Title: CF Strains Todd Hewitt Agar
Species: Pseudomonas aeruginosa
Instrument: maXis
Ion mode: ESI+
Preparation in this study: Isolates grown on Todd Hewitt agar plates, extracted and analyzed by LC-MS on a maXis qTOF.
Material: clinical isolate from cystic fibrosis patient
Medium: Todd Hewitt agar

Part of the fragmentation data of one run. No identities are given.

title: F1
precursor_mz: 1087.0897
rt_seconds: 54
mass_to_charge: [120.083, 166.089, 209.092, 231.068, 367.189, 504.147, 922.011, 922.172, 923.012, 948.312]
h: [7, 13, 5, 9, 5, 6, 100, 5, 23, 7]

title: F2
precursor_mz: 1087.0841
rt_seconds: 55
mass_to_charge: [93.057, 120.082, 166.085, 167.092, 535.279, 607.348, 737.183, 922.011, 922.141, 922.193, 923.008]
h: [8, 5, 12, 6, 9, 7, 8, 100, 7, 6, 35]

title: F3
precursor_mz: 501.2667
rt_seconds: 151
mass_to_charge: [86.098, 96.985, 110.073, 112.085, 125.872, 129.106, 148.993, 157.134, 161.085, 167.118, 183.151, 185.127, 185.818, 187.072, 188.071, 196.059, 199.112, 203.105, 205.098, 207.121, 209.063, 212.097, 223.117, 226.165, 233.123, 244.128, 245.139, 283.090, 284.096, 285.985, 290.135, 299.133, 299.168, 300.124, 317.148, 335.180]
h: [15, 16, 15, 15, 14, 17, 13, 22, 15, 15, 17, 30, 13, 23, 17, 15, 16, 100, 19, 14, 14, 15, 16, 17, 13, 34, 15, 24, 16, 18, 16, 25, 23, 25, 13, 15]

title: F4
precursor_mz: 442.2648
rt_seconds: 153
mass_to_charge: [54.032, 96.079, 102.058, 103.070, 116.074, 129.102, 133.062, 136.053, 140.070, 146.060, 147.061, 152.015, 169.131, 180.115, 184.106, 187.108, 188.071, 190.001, 206.090, 212.106, 213.085, 214.087, 215.137, 217.089, 218.080, 218.947, 226.120, 230.113, 233.090, 245.108, 255.114, 309.190, 313.195, 328.147, 332.978, 424.122]
h: [11, 11, 11, 12, 12, 12, 12, 11, 31, 10, 11, 10, 13, 10, 12, 10, 19, 10, 11, 13, 27, 11, 13, 21, 12, 14, 12, 100, 12, 11, 11, 12, 12, 11, 12, 12]

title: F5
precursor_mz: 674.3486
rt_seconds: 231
mass_to_charge: [81.081, 86.099, 120.079, 147.078, 166.089, 173.089, 183.150, 195.115, 211.140, 217.134, 226.119, 229.108, 229.153, 244.127, 245.131, 258.144, 267.134, 288.127, 341.108, 363.183, 377.226, 385.246, 408.192, 410.208, 426.196, 430.226, 431.217, 439.284, 461.207, 461.282, 470.228, 527.280, 529.290, 540.234, 555.276, 674.349]
h: [15, 26, 37, 21, 15, 27, 26, 21, 18, 34, 24, 22, 41, 100, 40, 20, 51, 15, 45, 18, 17, 16, 31, 17, 35, 36, 21, 23, 15, 17, 18, 40, 16, 15, 22, 28]

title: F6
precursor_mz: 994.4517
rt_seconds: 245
mass_to_charge: [102.993, 188.077, 203.067, 233.128, 244.090, 245.136, 261.123, 279.135, 359.125, 376.188, 377.189, 450.159, 478.539, 489.275, 506.188, 507.202, 570.761, 574.255, 581.214, 592.284, 596.322, 601.265, 602.247, 619.270, 620.272, 633.206, 657.271, 717.331, 834.376, 870.769, 879.378, 880.402, 880.509, 992.013, 992.564, 994.451]
h: [12, 13, 13, 20, 12, 12, 50, 13, 12, 100, 50, 13, 14, 38, 31, 27, 15, 17, 12, 16, 13, 20, 15, 46, 23, 12, 12, 18, 12, 12, 30, 32, 13, 12, 12, 63]

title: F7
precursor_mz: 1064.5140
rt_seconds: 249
mass_to_charge: [175.948, 188.216, 212.106, 229.153, 332.158, 391.841, 421.179, 423.227, 429.209, 440.250, 441.249, 442.255, 461.311, 483.265, 505.230, 552.281, 555.772, 582.916, 589.246, 590.252, 602.297, 675.669, 689.489, 836.393, 885.436, 902.458, 903.444, 903.468, 916.909, 944.494, 945.483, 1012.978, 1028.495, 1046.490, 1047.506, 1064.512]
h: [5, 4, 5, 11, 4, 4, 4, 9, 5, 100, 29, 8, 4, 5, 6, 4, 5, 4, 4, 5, 4, 4, 4, 5, 4, 12, 7, 6, 5, 4, 6, 4, 6, 7, 10, 15]

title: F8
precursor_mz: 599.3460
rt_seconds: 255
mass_to_charge: [120.078, 169.139, 195.116, 217.130, 229.154, 230.114, 244.133, 245.126, 263.139, 264.145, 296.198, 327.238, 340.134, 341.135, 342.178, 343.196, 358.911, 360.191, 361.196, 362.192, 363.217, 369.186, 395.259, 396.253, 397.242, 416.244, 417.268, 444.247, 459.204, 459.265, 460.150, 487.195, 496.310, 510.137, 525.308, 536.761]
h: [7, 6, 5, 10, 5, 7, 4, 8, 16, 9, 12, 4, 14, 6, 4, 5, 4, 100, 24, 5, 6, 4, 9, 5, 7, 4, 4, 6, 7, 5, 4, 6, 6, 4, 4, 4]

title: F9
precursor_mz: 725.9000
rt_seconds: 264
mass_to_charge: [101.068, 116.072, 133.069, 172.156, 213.088, 217.121, 241.035, 245.113, 246.114, 352.709, 354.215, 356.208, 359.691, 360.182, 370.199, 375.215, 392.239, 409.736, 410.305, 433.781, 456.257, 472.301, 485.746, 507.873, 508.269, 509.313, 524.265, 525.297, 555.341, 569.256, 583.321, 606.355, 624.367, 658.240, 661.820, 703.845]
h: [14, 14, 7, 10, 7, 7, 7, 100, 17, 7, 7, 9, 7, 7, 8, 7, 7, 8, 7, 9, 7, 8, 7, 7, 15, 7, 7, 12, 8, 7, 24, 19, 22, 7, 7, 7]

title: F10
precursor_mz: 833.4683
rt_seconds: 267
mass_to_charge: [119.086, 143.127, 148.058, 194.037, 218.153, 224.988, 245.114, 246.117, 247.127, 297.214, 310.145, 312.130, 312.186, 319.173, 343.146, 395.276, 444.235, 445.292, 454.257, 474.257, 526.302, 555.332, 583.321, 591.699, 595.303, 601.330, 668.326, 686.398, 697.662, 739.381, 739.441, 759.418, 811.583, 826.688, 827.429, 828.435]
h: [15, 14, 15, 13, 13, 20, 100, 23, 16, 13, 13, 14, 15, 14, 13, 14, 17, 14, 22, 15, 14, 15, 23, 17, 14, 15, 14, 16, 16, 13, 16, 16, 13, 14, 39, 34]

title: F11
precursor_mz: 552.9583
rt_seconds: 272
mass_to_charge: [86.098, 116.070, 118.068, 120.078, 138.094, 155.118, 173.130, 183.108, 183.149, 184.104, 199.134, 200.140, 201.122, 201.138, 213.161, 217.136, 229.148, 229.153, 243.076, 263.141, 284.038, 300.189, 326.171, 337.227, 342.174, 365.213, 368.655, 379.210, 394.150, 446.904, 477.284, 477.578, 478.778, 499.232, 502.831, 526.520]
h: [13, 27, 14, 14, 22, 19, 32, 18, 23, 14, 14, 100, 25, 22, 29, 17, 20, 15, 14, 20, 15, 21, 19, 31, 14, 15, 15, 17, 15, 16, 17, 15, 15, 16, 14, 14]

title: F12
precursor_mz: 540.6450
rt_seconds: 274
mass_to_charge: [141.101, 155.120, 165.099, 170.060, 181.811, 185.093, 185.168, 199.143, 200.140, 200.166, 201.121, 213.155, 228.137, 229.154, 235.112, 263.137, 270.135, 280.159, 296.192, 314.174, 317.166, 328.971, 344.189, 350.967, 354.188, 360.191, 361.189, 373.814, 391.235, 395.263, 397.247, 401.179, 459.251, 496.318, 520.299, 523.261]
h: [20, 24, 13, 15, 17, 16, 21, 25, 44, 14, 17, 14, 30, 29, 12, 50, 13, 14, 19, 14, 14, 14, 12, 12, 13, 100, 27, 13, 13, 21, 14, 13, 13, 12, 12, 14]

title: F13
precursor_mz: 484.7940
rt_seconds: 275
mass_to_charge: [86.088, 90.065, 98.059, 120.083, 169.128, 171.112, 199.106, 211.088, 212.148, 217.137, 227.164, 229.159, 231.212, 245.138, 279.168, 296.191, 297.182, 297.685, 298.177, 298.689, 312.183, 342.178, 345.702, 346.712, 366.916, 369.250, 370.252, 371.113, 379.227, 384.205, 395.263, 397.243, 468.316, 473.267, 474.272, 478.297]
h: [28, 31, 27, 29, 31, 29, 29, 28, 29, 39, 29, 59, 35, 33, 39, 50, 55, 32, 100, 28, 26, 87, 29, 29, 28, 38, 52, 33, 43, 33, 65, 80, 32, 70, 35, 42]

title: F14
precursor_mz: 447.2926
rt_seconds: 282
mass_to_charge: [55.988, 119.048, 124.021, 139.074, 140.068, 148.041, 149.015, 151.065, 173.093, 205.000, 210.081, 212.940, 222.152, 227.056, 228.130, 236.082, 241.016, 241.106, 245.163, 251.980, 258.900, 266.929, 269.087, 283.114, 284.977, 291.168, 327.022, 331.217, 336.228, 354.997, 356.684, 369.965, 386.015, 421.171, 445.284, 447.292]
h: [12, 14, 14, 14, 11, 15, 10, 13, 12, 11, 14, 13, 11, 15, 13, 9, 14, 11, 17, 13, 9, 9, 10, 10, 10, 11, 9, 12, 9, 11, 9, 13, 11, 9, 13, 100]

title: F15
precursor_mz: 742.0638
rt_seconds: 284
mass_to_charge: [141.100, 200.141, 202.142, 211.146, 228.131, 229.140, 288.114, 325.185, 344.184, 346.194, 360.226, 367.187, 367.214, 415.738, 453.738, 465.235, 467.274, 474.738, 475.231, 482.741, 515.246, 518.007, 525.267, 527.041, 529.074, 532.834, 535.876, 556.799, 574.243, 583.325, 586.883, 591.839, 601.887, 660.021, 666.008, 666.348]
h: [26, 100, 18, 18, 24, 19, 14, 15, 13, 14, 14, 17, 15, 15, 14, 13, 15, 19, 20, 14, 15, 18, 14, 14, 14, 15, 13, 14, 14, 14, 15, 14, 13, 15, 31, 15]

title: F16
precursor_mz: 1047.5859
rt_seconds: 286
mass_to_charge: [158.962, 227.101, 230.116, 245.113, 275.137, 344.177, 345.179, 350.171, 352.989, 357.210, 360.189, 400.101, 472.238, 539.015, 584.350, 596.234, 628.278, 662.362, 675.653, 680.385, 681.240, 741.479, 754.239, 762.340, 818.876, 827.448, 836.393, 878.883, 883.781, 913.751, 926.497, 927.494, 928.489, 937.021, 938.372, 1035.787]
h: [11, 13, 11, 11, 11, 100, 12, 9, 11, 11, 10, 10, 24, 12, 11, 12, 10, 11, 12, 15, 15, 12, 12, 17, 10, 12, 9, 13, 10, 13, 23, 19, 16, 13, 14, 11]

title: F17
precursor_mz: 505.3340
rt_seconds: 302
mass_to_charge: [86.097, 90.924, 130.999, 149.015, 152.137, 153.014, 176.106, 177.060, 182.949, 198.014, 208.962, 217.080, 234.068, 241.100, 244.946, 257.010, 283.018, 302.975, 312.098, 320.114, 320.979, 321.118, 323.227, 333.279, 364.328, 364.935, 368.911, 371.029, 404.219, 406.184, 415.277, 419.179, 419.224, 451.087, 491.242, 505.335]
h: [15, 11, 14, 10, 11, 10, 13, 12, 15, 9, 9, 14, 13, 14, 11, 9, 14, 15, 9, 9, 9, 10, 14, 9, 14, 9, 14, 11, 11, 10, 9, 9, 10, 10, 11, 100]

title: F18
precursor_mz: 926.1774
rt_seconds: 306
mass_to_charge: [115.038, 127.059, 158.019, 199.177, 210.052, 246.923, 247.134, 279.112, 548.760, 582.869, 583.397, 668.213, 671.171, 686.788, 705.048, 716.991, 718.280, 727.998, 736.902, 740.928, 744.905, 763.274, 765.000, 776.080, 781.917, 798.000, 809.913, 821.028, 832.122, 865.884, 890.140, 898.499, 919.783, 922.011, 923.014, 924.010]
h: [9, 10, 8, 10, 7, 7, 11, 9, 9, 7, 10, 8, 9, 10, 7, 8, 11, 7, 8, 7, 8, 11, 7, 11, 9, 10, 7, 8, 7, 7, 7, 8, 8, 100, 24, 14]

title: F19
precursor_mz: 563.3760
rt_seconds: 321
mass_to_charge: [115.072, 137.128, 165.817, 224.949, 229.158, 230.158, 232.135, 234.138, 241.122, 270.298, 279.191, 291.091, 303.131, 303.827, 305.092, 306.077, 306.933, 312.025, 312.773, 333.773, 343.872, 344.082, 364.184, 370.880, 371.903, 398.909, 415.001, 432.937, 433.040, 448.347, 471.037, 500.094, 517.157, 525.126, 561.344, 563.374]
h: [9, 8, 11, 12, 8, 9, 9, 10, 13, 10, 8, 10, 10, 7, 14, 10, 8, 9, 8, 9, 9, 7, 9, 10, 10, 7, 8, 8, 8, 9, 7, 11, 8, 11, 9, 100]

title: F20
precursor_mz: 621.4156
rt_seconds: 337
mass_to_charge: [130.999, 168.013, 171.070, 207.238, 251.179, 262.898, 281.114, 300.000, 317.760, 324.711, 325.030, 328.956, 349.204, 352.018, 353.048, 353.136, 357.109, 360.845, 369.174, 371.036, 382.850, 413.265, 432.676, 432.928, 447.215, 475.985, 485.965, 488.255, 488.501, 508.777, 540.023, 550.143, 565.969, 597.049, 600.844, 621.416]
h: [14, 12, 9, 8, 12, 9, 8, 8, 11, 8, 10, 10, 9, 10, 7, 11, 8, 8, 10, 9, 8, 8, 12, 8, 11, 7, 10, 8, 8, 7, 10, 7, 10, 8, 8, 100]

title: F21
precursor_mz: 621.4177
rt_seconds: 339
mass_to_charge: [84.082, 86.095, 150.016, 181.088, 212.035, 231.049, 231.088, 291.172, 300.165, 339.213, 354.893, 377.004, 384.127, 393.971, 401.852, 407.896, 412.979, 430.046, 432.184, 447.047, 448.402, 455.243, 455.535, 464.026, 476.000, 477.983, 490.049, 492.958, 510.039, 513.123, 518.976, 540.017, 584.343, 593.223, 619.336, 621.418]
h: [13, 8, 12, 11, 11, 8, 7, 11, 8, 9, 10, 9, 8, 8, 7, 9, 8, 9, 7, 8, 8, 7, 8, 10, 9, 8, 9, 7, 10, 7, 8, 8, 7, 8, 7, 100]

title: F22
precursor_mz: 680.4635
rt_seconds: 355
mass_to_charge: [135.023, 162.058, 175.032, 175.050, 178.022, 206.944, 228.974, 239.046, 255.089, 268.963, 292.891, 376.247, 387.912, 412.934, 433.103, 437.079, 440.998, 460.735, 462.785, 470.403, 472.942, 481.039, 488.172, 491.727, 507.895, 526.854, 526.972, 539.527, 545.162, 552.983, 563.895, 565.109, 585.449, 592.507, 636.998, 680.462]
h: [18, 20, 17, 13, 13, 15, 19, 19, 16, 17, 18, 13, 14, 17, 13, 26, 17, 18, 16, 17, 14, 19, 25, 17, 17, 14, 15, 15, 14, 20, 17, 17, 14, 15, 14, 100]

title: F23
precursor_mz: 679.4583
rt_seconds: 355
mass_to_charge: [149.012, 166.981, 177.110, 198.005, 249.117, 285.058, 287.031, 307.110, 330.208, 379.145, 382.691, 392.916, 407.073, 439.067, 464.814, 483.098, 486.780, 487.043, 505.858, 506.874, 507.129, 511.040, 541.209, 541.843, 563.163, 571.022, 585.636, 588.121, 610.840, 614.087, 633.705, 658.443, 677.038, 677.261, 677.338, 679.460]
h: [6, 8, 6, 5, 5, 5, 5, 5, 6, 9, 5, 5, 8, 5, 6, 5, 6, 5, 5, 8, 5, 6, 5, 5, 6, 5, 7, 5, 6, 5, 5, 8, 5, 7, 6, 100]

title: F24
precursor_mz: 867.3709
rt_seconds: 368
mass_to_charge: [115.145, 166.979, 187.132, 226.922, 230.119, 300.183, 310.836, 318.151, 349.844, 353.437, 385.793, 405.083, 415.241, 428.087, 437.187, 438.194, 452.004, 453.167, 453.249, 453.838, 453.933, 454.169, 454.241, 455.167, 456.058, 456.168, 457.196, 538.753, 563.047, 604.916, 609.928, 613.970, 641.789, 660.941, 706.242, 718.285]
h: [1, 2, 2, 1, 2, 1, 2, 1, 1, 1, 2, 1, 2, 2, 4, 3, 1, 100, 2, 2, 2, 23, 3, 16, 1, 3, 1, 1, 1, 2, 1, 1, 1, 1, 1, 1]

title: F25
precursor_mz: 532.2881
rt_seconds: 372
mass_to_charge: [102.094, 112.990, 119.086, 163.097, 201.072, 227.995, 273.176, 284.076, 303.052, 303.114, 306.171, 307.003, 309.173, 319.027, 320.983, 322.959, 341.043, 354.987, 356.156, 360.986, 362.956, 367.024, 372.310, 388.148, 400.125, 425.152, 427.824, 437.192, 437.890, 438.199, 438.242, 439.212, 440.198, 442.666, 478.349, 486.931]
h: [11, 11, 15, 9, 8, 9, 9, 11, 11, 18, 11, 9, 11, 8, 9, 9, 11, 10, 8, 8, 8, 8, 7, 10, 10, 8, 8, 100, 7, 52, 7, 19, 11, 8, 7, 8]

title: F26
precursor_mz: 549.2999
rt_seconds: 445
mass_to_charge: [104.994, 112.996, 135.115, 139.943, 149.017, 150.021, 154.137, 195.004, 205.106, 233.109, 271.152, 276.127, 277.139, 287.146, 298.071, 298.267, 301.141, 327.836, 337.115, 351.303, 365.083, 378.212, 378.974, 379.076, 379.131, 379.172, 380.173, 381.181, 414.281, 419.171, 421.008, 518.220, 518.432, 546.508, 547.494, 549.299]
h: [5, 5, 5, 6, 6, 4, 4, 5, 6, 18, 4, 5, 5, 4, 5, 7, 6, 4, 6, 4, 4, 5, 5, 4, 4, 100, 32, 5, 5, 4, 4, 4, 5, 5, 5, 9]

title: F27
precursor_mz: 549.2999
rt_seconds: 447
mass_to_charge: [143.117, 149.022, 164.930, 173.018, 176.199, 215.107, 216.103, 219.097, 233.110, 233.196, 252.145, 263.040, 264.923, 279.245, 301.131, 301.976, 306.105, 333.061, 342.667, 351.139, 356.325, 358.203, 365.148, 366.350, 367.248, 379.170, 380.174, 382.229, 399.203, 464.224, 468.194, 476.211, 487.307, 492.292, 533.330, 549.299]
h: [6, 7, 5, 5, 5, 6, 6, 7, 18, 4, 5, 5, 4, 5, 7, 4, 4, 5, 5, 4, 6, 6, 5, 5, 5, 100, 20, 5, 9, 4, 4, 4, 6, 4, 4, 8]

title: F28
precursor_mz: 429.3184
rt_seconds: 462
mass_to_charge: [84.044, 138.985, 148.046, 149.873, 192.073, 201.111, 210.970, 219.889, 253.922, 261.048, 281.131, 292.126, 300.272, 301.117, 302.180, 304.972, 311.291, 316.885, 321.204, 324.337, 325.327, 329.855, 333.308, 345.233, 371.161, 372.167, 373.230, 375.303, 383.282, 387.188, 415.252, 424.429, 429.315]
h: [8, 12, 13, 6, 9, 11, 8, 6, 10, 9, 8, 8, 6, 9, 15, 6, 8, 10, 10, 21, 5, 8, 8, 6, 12, 9, 10, 10, 9, 7, 10, 6, 100]

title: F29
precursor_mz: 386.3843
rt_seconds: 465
mass_to_charge: [95.087, 107.012, 113.129, 143.074, 156.921, 166.981, 176.064, 180.991, 217.848, 228.977, 243.986, 245.918, 251.047, 280.941, 294.844, 297.276, 309.998, 314.900, 322.313, 324.082, 324.257, 324.326, 324.389, 325.332, 325.794, 326.334, 345.119, 382.364, 384.326, 384.353]
h: [10, 10, 11, 6, 7, 8, 5, 7, 6, 9, 9, 4, 11, 7, 5, 7, 10, 6, 5, 4, 7, 100, 3, 32, 4, 6, 9, 6, 7, 7]

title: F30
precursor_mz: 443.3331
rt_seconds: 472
mass_to_charge: [119.085, 138.903, 162.133, 163.051, 174.039, 181.122, 181.162, 199.131, 228.941, 241.026, 253.174, 264.974, 284.085, 301.154, 309.057, 319.126, 355.214, 399.222, 405.314, 417.674, 441.323, 443.334]
h: [9, 7, 7, 8, 10, 8, 10, 11, 9, 10, 10, 8, 6, 14, 5, 6, 9, 7, 10, 10, 6, 100]
